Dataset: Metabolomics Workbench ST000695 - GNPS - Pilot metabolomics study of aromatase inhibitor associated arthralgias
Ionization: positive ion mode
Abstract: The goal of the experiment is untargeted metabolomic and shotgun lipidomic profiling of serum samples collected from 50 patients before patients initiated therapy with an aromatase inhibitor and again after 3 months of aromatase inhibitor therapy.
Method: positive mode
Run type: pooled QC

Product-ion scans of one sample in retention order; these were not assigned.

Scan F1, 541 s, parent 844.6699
   Product m/z      intensity
-----------------------------
      116.9674              3
      184.0730              8
      185.0784              1
      195.0354             60
      221.0849              1
      281.0527              3
      341.0215              1
      355.0695              4
      415.0369              1
      429.0900              2
      632.6321              4
      786.6033             10
      827.6752              2
      827.7175              3
      844.6747            100

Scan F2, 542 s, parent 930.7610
   Product m/z      intensity
-----------------------------
      184.0725              2
      293.2097              5
      577.5197              8
      603.5322             13
      613.4852              3
      629.4836              2
      631.4902             37
      633.5043              3
      639.4984              2
      657.5286              1
      871.6605              1
      872.6747              3
      877.7072              4
      895.7297              6
      913.7148              3
      913.7444              5
      927.7629              1
      930.7609            100

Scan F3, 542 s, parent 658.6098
   Product m/z      intensity
-----------------------------
      165.0904              7
      230.2471             50
      385.2286              3
      441.2885              5
      591.3878              3
      623.5499              1
      623.5954              2
      641.5112              1
      647.4588             18
      656.5033              2
      658.6105            100

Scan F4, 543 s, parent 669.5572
   Product m/z      intensity
-----------------------------
       95.0899              3
      133.0990              3
      135.1178              3
      147.1172              4
      161.1306              5
      189.1564              3
      189.1693              4
      195.0397              4
      287.2777              3
      301.2191              7
      339.2924              5
      367.3292              8
      369.3514            100
      370.3508              2
      634.5710             19
      634.5969             14
      652.5695              4
      669.5510             80

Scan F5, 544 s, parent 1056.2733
   Product m/z      intensity
-----------------------------
      221.0837              9
      281.0522              3
      400.9877              3
      549.0228              3
      594.9316              4
      668.9507              6
      682.9944              5
      757.0175             12
      771.0698             10
      845.0951             18
      910.6925              5
      933.1573             49
      949.1947             32
     1021.2325              5
     1023.2208              4
     1039.2423             14
     1039.2657              3
     1056.2682            100

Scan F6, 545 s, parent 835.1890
   Product m/z      intensity
-----------------------------
      221.0840             26
      222.0854             15
      223.0810             12
      281.0515             38
      282.0521             28
      283.0489             25
      355.0699             90
      356.0714            100
      357.0686             95
      358.0683             53
      430.0885             16
      431.0857             17
      432.0869             15
      504.1080             15
      505.1044             20
      506.1041             19
      580.1229             12
      818.2061             17

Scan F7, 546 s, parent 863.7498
   Product m/z      intensity
-----------------------------
      195.0368              4
      261.2220              3
      546.4625              3
      548.4821              4
      549.4917              7
      550.4893             14
      564.4686              4
      565.4832              4
      571.4718              5
      572.4700             12
      574.4871              8
      575.4973              3
      576.5023              8
      600.5112              4
      781.5498              3
      828.7120            100
      846.7138              6
      863.7510             91

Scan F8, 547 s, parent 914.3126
   Product m/z      intensity
-----------------------------
      100.1125              3
      261.2208              2
      576.5065              2
      597.4870             13
      599.5027             10
      601.5182              8
      856.7140              3
      861.7261              4
      878.7289              4
      879.7379            100
      914.3146             24

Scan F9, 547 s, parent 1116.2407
   Product m/z      intensity
-----------------------------
      221.0845              5
      594.9375              3
      608.9854              5
      683.0045              4
      728.9205              4
      742.9720              9
      816.9899             20
      831.0420              9
      905.0595             58
      993.1327             85
     1009.1653            100
     1081.2051              4
     1099.2131             19
     1116.2415             93

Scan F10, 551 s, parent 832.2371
   Product m/z      intensity
-----------------------------
      147.0652              1
      207.0323              1
      221.0840              5
      266.9991              2
      281.0511             10
      295.1024              1
      299.0613              1
      341.0162              4
      355.0697             34
      400.9844              1
      415.0365              4
      429.0885              6
      489.0537              1
      503.1054              5
      577.1255              3
      815.2100              1
      829.5646              1
      832.2371            100

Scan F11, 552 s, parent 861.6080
   Product m/z      intensity
-----------------------------
      195.0362             95
      277.2152              7
      549.4890             11
      550.4885             18
      561.4521              8
      562.4531             15
      563.4654              7
      564.4709             13
      576.5064             12
      587.4655             13
      588.4673             28
      589.4813              6
      590.4836             15
      615.4970              8
      616.5001             23
      826.6952              9
      844.7073            100
      861.6193             87

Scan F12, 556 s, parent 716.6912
   Product m/z      intensity
-----------------------------
       59.0633             29
      714.3885              1
      716.6915            100
